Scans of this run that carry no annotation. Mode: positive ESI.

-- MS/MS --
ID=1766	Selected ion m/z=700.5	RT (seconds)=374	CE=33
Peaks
357.4 [0.040]
429.4 [0.064]
682.7 [0.060]
683.4 [1.000]

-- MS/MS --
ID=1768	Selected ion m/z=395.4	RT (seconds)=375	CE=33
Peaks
153.0 [1.000]
264.2 [0.040]
264.9 [0.289]

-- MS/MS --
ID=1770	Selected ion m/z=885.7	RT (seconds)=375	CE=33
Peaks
283.2 [0.021]
547.4 [0.513]
548.4 [0.151]
575.4 [0.022]
579.4 [0.040]
605.4 [0.023]
607.4 [1.000]
608.4 [0.275]
857.7 [0.156]
858.8 [0.070]

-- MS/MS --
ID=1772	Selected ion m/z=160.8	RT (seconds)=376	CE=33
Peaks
127.8 [0.041]
128.9 [1.000]
142.0 [0.026]
143.0 [0.084]
144.1 [0.057]
161.1 [0.032]

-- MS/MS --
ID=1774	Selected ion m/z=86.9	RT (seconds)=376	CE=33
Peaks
86.0 [0.109]
86.9 [1.000]

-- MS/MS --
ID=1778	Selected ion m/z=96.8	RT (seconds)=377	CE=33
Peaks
95.8 [1.000]
96.9 [0.404]

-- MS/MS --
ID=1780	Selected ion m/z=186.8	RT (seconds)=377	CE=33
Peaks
81.8 [0.021]
87.8 [0.056]
123.0 [0.026]
139.8 [0.020]
141.9 [0.031]
151.0 [0.090]
153.9 [0.167]
154.9 [0.293]
157.0 [0.025]
158.0 [0.028]
168.9 [1.000]
169.9 [0.118]
172.8 [0.033]
187.1 [0.041]

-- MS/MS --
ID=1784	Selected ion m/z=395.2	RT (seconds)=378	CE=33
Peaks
151.9 [0.021]
152.9 [1.000]
264.9 [0.294]

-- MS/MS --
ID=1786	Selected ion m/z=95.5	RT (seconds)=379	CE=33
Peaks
95.0 [0.482]
95.9 [1.000]

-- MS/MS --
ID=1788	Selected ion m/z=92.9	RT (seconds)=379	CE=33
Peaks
60.9 [0.069]
65.0 [0.006]
81.0 [0.020]
93.0 [1.000]

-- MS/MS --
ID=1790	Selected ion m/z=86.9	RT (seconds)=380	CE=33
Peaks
85.9 [0.159]
86.9 [1.000]

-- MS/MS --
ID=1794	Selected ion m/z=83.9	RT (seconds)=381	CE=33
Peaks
83.9 [1.000]

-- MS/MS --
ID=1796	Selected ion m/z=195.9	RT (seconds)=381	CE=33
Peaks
163.8 [1.000]
177.9 [0.022]
181.9 [0.037]

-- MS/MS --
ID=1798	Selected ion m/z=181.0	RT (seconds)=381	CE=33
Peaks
132.2 [0.054]
132.9 [0.599]
133.9 [1.000]
135.0 [0.197]
148.1 [0.057]
148.9 [0.413]
160.8 [0.024]
162.0 [0.067]
162.9 [0.369]
164.0 [0.033]

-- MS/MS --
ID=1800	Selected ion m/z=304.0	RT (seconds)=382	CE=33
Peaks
199.1 [0.181]
270.9 [0.054]
271.9 [0.037]
285.4 [0.034]
286.8 [1.000]

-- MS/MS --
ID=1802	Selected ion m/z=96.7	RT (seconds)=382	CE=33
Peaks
95.9 [0.653]
97.0 [1.000]

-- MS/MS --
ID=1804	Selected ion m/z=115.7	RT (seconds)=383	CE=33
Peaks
70.0 [0.032]
83.8 [1.000]
96.8 [0.081]
98.0 [0.029]
115.9 [0.831]

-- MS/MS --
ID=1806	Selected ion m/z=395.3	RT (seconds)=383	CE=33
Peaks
153.0 [1.000]
264.2 [0.054]
264.9 [0.236]

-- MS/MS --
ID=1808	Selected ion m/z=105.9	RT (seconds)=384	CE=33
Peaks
60.0 [0.035]
72.9 [0.032]
76.9 [0.008]
78.0 [0.008]
86.9 [0.033]
87.9 [0.092]
88.9 [0.063]
93.0 [0.016]
106.0 [1.000]

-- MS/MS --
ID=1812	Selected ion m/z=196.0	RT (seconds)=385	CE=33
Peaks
163.9 [1.000]
181.7 [0.048]

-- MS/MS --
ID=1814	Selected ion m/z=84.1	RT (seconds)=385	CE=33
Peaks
83.8 [1.000]

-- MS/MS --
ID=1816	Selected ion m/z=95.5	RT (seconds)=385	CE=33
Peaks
66.9 [0.009]
95.8 [1.000]

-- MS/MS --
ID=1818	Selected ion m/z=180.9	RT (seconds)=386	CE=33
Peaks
132.0 [0.041]
133.0 [0.611]
134.0 [1.000]
135.0 [0.199]
147.9 [0.021]
148.9 [0.123]
161.0 [0.024]
162.0 [0.076]
163.0 [0.298]
164.1 [0.023]

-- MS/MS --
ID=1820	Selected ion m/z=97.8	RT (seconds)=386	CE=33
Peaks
54.9 [0.006]
68.9 [0.010]
69.9 [0.002]
70.9 [0.001]
79.9 [0.001]
81.0 [0.001]
94.9 [0.003]
97.8 [1.000]

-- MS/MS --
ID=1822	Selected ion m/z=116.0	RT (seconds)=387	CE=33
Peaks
70.0 [0.024]
83.8 [1.000]
96.9 [0.052]
98.0 [0.023]
115.9 [0.872]

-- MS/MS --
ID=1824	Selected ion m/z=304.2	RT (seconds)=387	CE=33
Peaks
199.0 [0.162]
270.9 [0.023]
272.0 [0.025]
285.6 [0.034]
286.9 [1.000]

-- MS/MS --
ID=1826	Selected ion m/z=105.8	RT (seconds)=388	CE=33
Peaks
59.9 [0.022]
72.9 [0.027]
77.0 [0.017]
86.8 [0.043]
87.9 [0.116]
88.8 [0.112]
106.0 [1.000]

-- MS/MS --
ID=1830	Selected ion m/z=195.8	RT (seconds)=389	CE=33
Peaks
163.9 [1.000]
181.9 [0.039]

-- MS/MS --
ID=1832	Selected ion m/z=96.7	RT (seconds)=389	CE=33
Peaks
68.9 [0.006]
97.0 [1.000]

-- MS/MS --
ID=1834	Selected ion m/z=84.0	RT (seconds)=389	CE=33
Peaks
83.9 [1.000]

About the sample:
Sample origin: Nicotiana tabacum
Strain: White Burley
Method: LC-MS positive ion mode, Thermo LTQ
Material: leaf
Study: M-CMV infected Nicotiana tabacum
